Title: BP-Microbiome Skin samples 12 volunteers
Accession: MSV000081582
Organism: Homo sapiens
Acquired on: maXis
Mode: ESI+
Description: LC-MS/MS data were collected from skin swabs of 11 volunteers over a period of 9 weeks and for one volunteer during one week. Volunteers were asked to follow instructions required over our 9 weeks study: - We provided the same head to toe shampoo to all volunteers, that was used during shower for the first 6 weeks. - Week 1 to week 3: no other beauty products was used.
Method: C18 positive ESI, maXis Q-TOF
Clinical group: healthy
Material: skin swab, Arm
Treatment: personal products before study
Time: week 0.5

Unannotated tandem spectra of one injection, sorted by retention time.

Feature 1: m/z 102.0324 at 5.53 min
79.0174	247
88.0219	336
97.0270	999

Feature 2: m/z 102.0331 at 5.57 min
79.0191	353
88.0215	485
97.0271	999

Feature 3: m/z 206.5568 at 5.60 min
105.0353	999
106.0379	453
107.0905	238
132.1445	307
149.1469	246
160.9916	792
161.9906	338
162.9053	161
178.9995	423
191.1308	261
195.0515	799
196.0458	622
197.0128	400
204.0634	983

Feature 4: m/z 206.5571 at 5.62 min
105.0314	999
142.9774	300
195.0506	495
197.0129	424
204.0565	699

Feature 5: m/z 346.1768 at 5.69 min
93.0665	234
123.1131	183
137.0942	157
140.0734	247
145.9931	289
149.0572	268
163.0044	999
163.0399	85
163.1821	149
164.0084	204
172.1939	255
181.0125	582
256.2395	234
267.2306	264
286.1469	132
287.2105	136
291.1895	153
296.0470	289
305.8513	81
312.1588	115
317.1627	242
327.2070	179
327.2575	98
346.1748	247

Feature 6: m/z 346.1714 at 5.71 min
95.0853	294
149.0573	319
160.0660	218
163.0040	999
164.9927	336
167.1035	520
257.1633	470
279.1055	327
279.1321	193
302.9450	386
328.1537	369
331.2145	193
346.1688	453

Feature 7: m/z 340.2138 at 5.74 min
125.1019	619
163.0831	322
170.8583	429
173.1265	611
183.1685	281
184.1734	999
204.9347	388
223.0924	545
239.1500	322
240.2272	330
245.1451	339
251.1860	396
277.1395	380
278.9029	363
295.1551	256
296.9748	157
307.2332	347
321.1439	479
338.1132	330

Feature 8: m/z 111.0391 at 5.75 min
74.9742	687
79.0165	698
88.0219	505
97.0043	741
97.0297	752
99.0148	999
100.0271	440
100.1205	419
108.0141	741

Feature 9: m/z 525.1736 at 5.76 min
99.0789	259
113.0593	405
150.0758	373
161.0710	240
181.0544	335
194.0441	303
202.1551	405
205.1253	259
228.9951	221
234.9933	285
239.1253	379
249.0448	266
265.1170	335
277.2187	341
294.9091	228
331.0262	240
370.2076	221
390.2663	228
392.8902	386
399.1605	373
415.2824	278
422.8926	240
437.3344	367
457.3257	322
465.2544	341
483.3506	310
521.3412	240
525.1713	999

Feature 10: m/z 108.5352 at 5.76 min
87.0009	107
88.2122	84
97.5120	496
98.5099	999

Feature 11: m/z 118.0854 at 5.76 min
78.6785	134
118.0866	999

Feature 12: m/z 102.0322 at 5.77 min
79.0139	999
88.0219	917

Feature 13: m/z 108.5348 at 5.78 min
90.9479	276
97.0258	402
97.5180	396
98.5103	999

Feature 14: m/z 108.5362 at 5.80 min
87.0029	577
91.0257	715
97.5130	569
98.5103	999
104.8396	379

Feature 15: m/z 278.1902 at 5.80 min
149.0087	729
170.0563	555
175.1149	999
191.8049	95
193.0983	476
233.1349	746
238.1060	872

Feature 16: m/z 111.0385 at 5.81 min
74.9725	776
79.0192	999
82.0862	762
88.0201	513
98.8575	197
99.0137	855

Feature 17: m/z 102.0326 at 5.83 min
88.0226	754
93.0511	75
97.0280	999
97.1140	207

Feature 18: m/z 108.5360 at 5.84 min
87.0065	98
96.0103	308
97.5141	268
98.5111	999

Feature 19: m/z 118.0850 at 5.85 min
100.0232	85
118.0865	999

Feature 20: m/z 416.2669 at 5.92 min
103.0519	187
121.0404	295
125.0619	157
133.0603	246
151.0980	182
164.0950	123
175.0122	128
194.0940	374
201.0430	276
205.0257	138
207.1003	187
230.0914	162
233.0713	187
237.1895	246
274.9100	271
278.8895	108
319.2875	999
320.2893	236
330.6863	266
348.8934	246
355.2681	192
356.2693	192
357.1480	187
358.1517	217
369.2329	118
374.1540	330
393.0124	226
399.4029	162

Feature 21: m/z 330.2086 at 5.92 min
105.0309	317
119.0836	475
120.8429	372
149.0586	999
163.0739	400
164.1255	606
171.0271	234
219.9324	427
235.2372	372
245.8832	220
255.2285	269
259.2171	255
266.9555	393
296.3104	296
298.8653	276
312.1483	351
313.2767	296

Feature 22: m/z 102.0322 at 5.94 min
80.0172	821
84.9566	533
88.0293	500
97.0317	999
102.0312	666

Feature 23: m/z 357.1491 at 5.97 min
90.9764	490
99.0414	454
125.0975	409
177.0564	291
213.1459	390
214.1426	291
222.9380	472
282.2761	300
293.2149	400
315.2962	318
324.2687	318
334.1842	372
339.2620	291
342.2307	390
355.3095	281
357.1480	999

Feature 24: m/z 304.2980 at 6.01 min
91.0485	999
113.0594	725
169.0985	789
180.0208	564
185.0783	918
212.2327	741
284.1363	918
293.2422	387
302.7685	628

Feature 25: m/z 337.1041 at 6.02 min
108.0183	507
135.0005	686
141.1271	775
148.9869	358
213.8663	641
250.8962	984
272.1648	999
278.8863	224
290.2169	596
334.9769	567

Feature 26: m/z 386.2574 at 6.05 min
83.0853	331
99.1166	441
107.0696	744
108.0700	523
111.1146	407
121.0988	386
127.1471	365
168.1407	324
198.1699	475
209.1107	331
217.1465	344
233.1685	338
269.2505	751
282.0992	365
289.1545	599
289.2722	751
290.2726	999
306.2966	434
317.1947	372
320.8804	386
325.2109	331
353.7113	496
358.6637	448
369.1491	338
369.2300	420
371.2396	551
371.2796	331
371.3064	365

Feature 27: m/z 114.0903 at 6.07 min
114.0168	204
114.0741	282
114.0925	999
114.1336	102

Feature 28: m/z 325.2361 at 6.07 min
97.1022	323
115.0721	227
133.0993	166
160.9979	240
165.0131	227
189.1655	214
220.0918	288
226.1134	175
249.1203	201
261.2279	170
275.0123	183
280.2292	205
282.1826	188
282.2728	83
282.9145	57
289.2255	183
303.3049	74
307.1914	122
309.2051	144
310.3142	170
325.2339	999

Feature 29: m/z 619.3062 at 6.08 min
113.0699	388
119.0902	369
123.1154	260
149.1301	309
193.0845	272
207.1319	333
227.1278	406
230.1338	345
263.1206	279
273.2120	260
291.1320	321
323.0563	339
334.8351	291
373.9543	291
427.1429	309
445.1099	272
468.0934	303
495.8696	279
499.3512	442
539.4111	279
551.1882	357
562.3661	266
577.2998	303
591.1573	266
592.8405	272
594.4244	291
615.7540	557
619.3146	999

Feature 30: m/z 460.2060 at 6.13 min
89.0563	352
142.9371	331
167.0444	331
175.0990	246
188.9167	387
234.1196	464
303.0659	253
307.1530	246
313.2099	331
320.9337	260
331.0697	253
332.0579	274
363.2108	281
363.3093	295
378.3262	260
383.2684	302
387.1195	999
388.1238	359
400.1741	295
419.1767	281
442.1912	352
443.1793	267
451.7146	563
456.1915	310
457.2366	500
458.1255	331
458.1681	310
458.2237	387

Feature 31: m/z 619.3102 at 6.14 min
123.1176	203
167.1060	171
211.1509	220
217.1963	174
227.2063	228
239.1807	210
245.1311	192
255.1524	210
307.2192	188
335.1915	181
339.2436	171
353.2814	167
355.4406	181
365.1380	228
383.1439	210
394.3299	224
409.2845	167
429.2613	160
437.2265	171
439.3532	160
479.2948	171
481.2465	199
487.2397	160
495.5375	164
499.3495	206
523.1086	160
617.4508	160
619.3095	999

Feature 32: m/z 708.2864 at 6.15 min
102.0654	78
114.0974	60
159.9678	85
167.1060	84
171.1182	75
190.1290	85
195.1201	84
279.1739	74
335.1842	64
354.7775	78
361.2584	111
365.1356	999
365.2139	70
366.1419	282
367.1439	82
371.1701	63
372.1725	64
377.1748	61
432.2980	68
451.1950	69
617.1851	70
622.2130	91
635.3329	74
637.4041	93
647.3398	75
653.4185	70
656.4150	68
704.4730	62

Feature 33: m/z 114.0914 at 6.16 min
113.0720	123
114.0910	999

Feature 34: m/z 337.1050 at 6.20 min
99.0809	295
125.0952	229
132.9915	325
162.0514	78
214.7539	102
219.0989	349
221.1162	289
223.0983	271
228.0605	265
237.8759	253
250.8992	331
268.8558	331
275.1935	205
315.1902	325
318.9034	247
337.1020	999

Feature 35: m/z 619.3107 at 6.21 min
95.0872	328
133.0855	338
140.0710	364
172.1365	276
184.0708	338
199.0860	276
199.1253	245
201.1671	276
207.0974	323
233.1593	307
251.1512	276
256.1631	333
265.0944	333
279.1286	255
333.2362	255
349.1906	359
369.2177	286
373.3085	302
393.9668	302
403.3179	286
425.1893	333
451.2076	260
485.0480	250
498.6844	276
499.3594	312
501.2384	255
617.1011	328
619.3046	999

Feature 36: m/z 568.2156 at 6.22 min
93.0665	113
106.0378	106
129.0911	120
133.0924	149
149.0592	999
149.0960	104
150.0631	257
193.0875	426
199.1253	160
260.2520	133
264.8356	162
273.1691	129
341.1006	688
342.1097	113
410.2140	135
458.2276	115
472.1621	131
484.9167	108
487.3537	214
492.4005	106
501.2447	133
519.2056	158
529.3424	113
535.3004	108
539.4802	156
546.0753	106
551.1973	187
568.2077	115

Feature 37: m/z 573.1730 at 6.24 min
89.0563	59
99.0612	86
140.0663	66
161.1265	71
171.1026	75
220.9330	86
227.2036	81
251.1638	59
261.1282	86
263.1399	72
265.1656	59
275.1969	59
301.1655	71
353.2216	58
363.2638	63
364.0106	62
380.3357	78
399.2549	72
402.2487	68
431.2488	72
435.7728	59
439.3448	85
453.0760	119
527.9803	69
537.3445	68
545.0677	66
570.8789	63
573.1715	999

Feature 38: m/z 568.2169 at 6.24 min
80.9590	216
105.0330	341
124.8752	216
125.0574	226
149.0602	567
151.1738	311
193.0908	271
197.1162	291
240.2487	321
255.2349	231
315.0667	281
323.2456	346
330.1805	286
343.1064	226
366.9027	236
371.1799	226
385.1193	226
389.2186	241
411.2696	306
429.7763	241
487.3606	999
488.3680	407
501.2474	311
509.1669	296
518.2775	251
524.1685	251
551.4214	251
568.2221	211

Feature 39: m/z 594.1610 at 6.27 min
99.0789	193
102.0653	197
133.0877	296
149.0207	214
199.1224	181
223.1576	312
239.1468	193
249.1451	210
293.2113	234
325.2249	222
343.1542	189
359.2773	210
371.2869	189
376.7269	206
385.1113	214
457.2237	251
469.2076	263
510.0866	197
527.7791	255
557.3609	255
577.1334	999
577.4952	222
578.1356	867
579.1349	345
588.3567	206
591.3082	181
592.2999	181
592.3464	218

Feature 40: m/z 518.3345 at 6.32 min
93.0722	252
99.0414	184
111.1188	190
113.0952	180
121.0659	212
128.1531	149
133.0901	274
181.0838	152
213.1081	165
215.1444	162
227.1278	162
237.1528	137
237.2079	149
239.1537	146
243.1228	137
268.0024	140
308.1571	165
421.3525	713
422.3560	336
423.3465	140
438.3809	999
438.4451	212
439.3808	311
483.3682	165
493.1284	156
498.4978	177
503.2137	146
507.5128	187

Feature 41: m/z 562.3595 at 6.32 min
127.1498	196
133.0908	210
134.0919	176
135.1136	163
151.1077	186
158.9110	186
167.1034	186
177.1171	263
178.1213	166
195.1200	190
223.1695	226
271.2569	196
272.9490	186
282.1390	180
283.1811	403
299.2469	170
316.2003	193
330.1695	226
355.3543	170
372.2414	163
387.2091	166
465.3797	230
466.3768	170
482.4057	999
483.3827	346
483.4169	406
507.3606	170
542.3836	190

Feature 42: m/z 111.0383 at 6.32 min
79.0156	504
91.0218	576
96.0063	567
97.0258	648
99.0103	999
111.0393	432

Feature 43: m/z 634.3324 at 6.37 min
99.0830	378
133.0869	428
159.1131	392
168.1073	414
177.1121	357
193.1564	399
204.1302	464
227.2030	364
239.0887	342
245.9552	385
253.1845	471
258.2836	342
271.1623	357
333.2329	399
339.1963	421
347.0396	357
365.1343	999
444.3429	364
451.1532	385
464.2521	335
505.7371	421
513.3846	478
514.3773	542
569.1044	335
587.3550	399
600.3963	350
617.3833	428
629.4097	342

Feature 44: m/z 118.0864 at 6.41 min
118.0867	999
118.1124	243
118.4596	90

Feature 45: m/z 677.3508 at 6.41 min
153.0912	60
165.0666	89
176.0974	68
177.1035	61
178.1186	62
199.1364	91
207.1203	72
221.0836	66
228.1445	67
291.2336	61
299.2400	74
311.2251	66
318.1972	61
377.2326	74
389.0537	83
389.0812	61
437.3385	62
442.2412	71
465.1643	64
557.3928	185
558.4117	80
586.9255	62
613.3240	65
619.3153	88
669.9273	71
675.3691	68
675.4548	72
677.3495	999

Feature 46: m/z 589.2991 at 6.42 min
97.1178	165
161.1340	141
191.1061	259
200.1251	156
211.0844	136
247.2060	192
265.0943	144
291.1962	162
322.9917	153
336.1456	174
347.1614	206
353.2812	147
381.2976	141
389.2341	136
397.3039	159
415.2865	189
419.2376	150
426.0258	139
432.2648	159
443.2744	171
469.3455	197
470.3505	186
496.2589	192
509.4057	162
553.4771	165
585.0535	221
587.3772	139
589.2953	999

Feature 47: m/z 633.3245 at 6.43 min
106.0398	82
133.0924	101
142.9657	70
147.0833	56
177.1622	73
195.0729	81
199.1253	76
209.1566	57
223.1336	74
239.0854	67
261.1572	62
288.9279	56
301.0345	66
313.1642	66
321.2401	57
333.2399	55
371.1531	62
395.3135	64
457.3089	54
513.3729	131
514.3792	104
523.9273	60
554.4365	56
556.4324	89
562.8366	68
613.9250	57
631.4057	55
633.3262	999

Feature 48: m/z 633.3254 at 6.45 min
133.0847	175
146.1134	83
193.1315	77
199.0918	73
216.9211	101
219.1726	73
245.1950	76
258.0823	80
299.1965	77
317.2727	79
335.1317	82
359.2250	101
379.1080	101
429.2904	79
431.1129	89
439.1452	95
508.3153	82
513.3804	193
514.3774	117
556.4439	127
561.6689	96
575.3767	95
625.9047	251
626.4157	89
626.9133	80
630.4723	85
631.3461	95
633.3245	999

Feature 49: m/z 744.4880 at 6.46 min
97.1023	543
121.0682	427
127.0753	413
177.0776	543
178.1108	427
184.0737	463
218.1144	434
227.1370	442
227.2024	999
228.2008	413
239.1225	376
247.2027	420
255.2447	434
271.2506	391
275.2169	405
292.9224	673
299.0581	420
319.2623	434
329.1628	442
330.7408	507
361.2512	463
406.1858	391
630.4324	434
657.3937	442
664.4756	514
678.3645	376
696.4553	369
744.4940	796

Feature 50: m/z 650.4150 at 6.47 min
87.0677	162
126.1403	171
133.0836	243
160.1239	147
165.0949	150
173.1501	156
177.1093	165
199.1282	219
243.1479	201
262.9724	207
295.6882	192
305.1462	204
327.2023	189
338.1207	159
401.1732	147
401.2170	156
485.2236	147
509.4050	153
553.4414	456
554.4359	270
568.2983	171
570.4553	999
571.4585	342
601.7560	168
613.4227	180
623.8758	210
647.9171	156
648.4232	156

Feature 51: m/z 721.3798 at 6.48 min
131.0692	167
133.0853	191
171.1027	158
180.0715	158
193.1260	188
215.1738	173
221.1400	176
227.1580	203
255.1363	170
255.2319	182
265.1659	152
305.9628	167
331.1857	222
365.2788	222
383.2259	285
463.2931	167
495.2591	152
554.6896	155
589.3077	164
601.4221	222
603.2198	155
621.4517	210
641.4814	179
663.0790	158
667.3808	152
695.4169	164
718.4988	164
721.3754	999
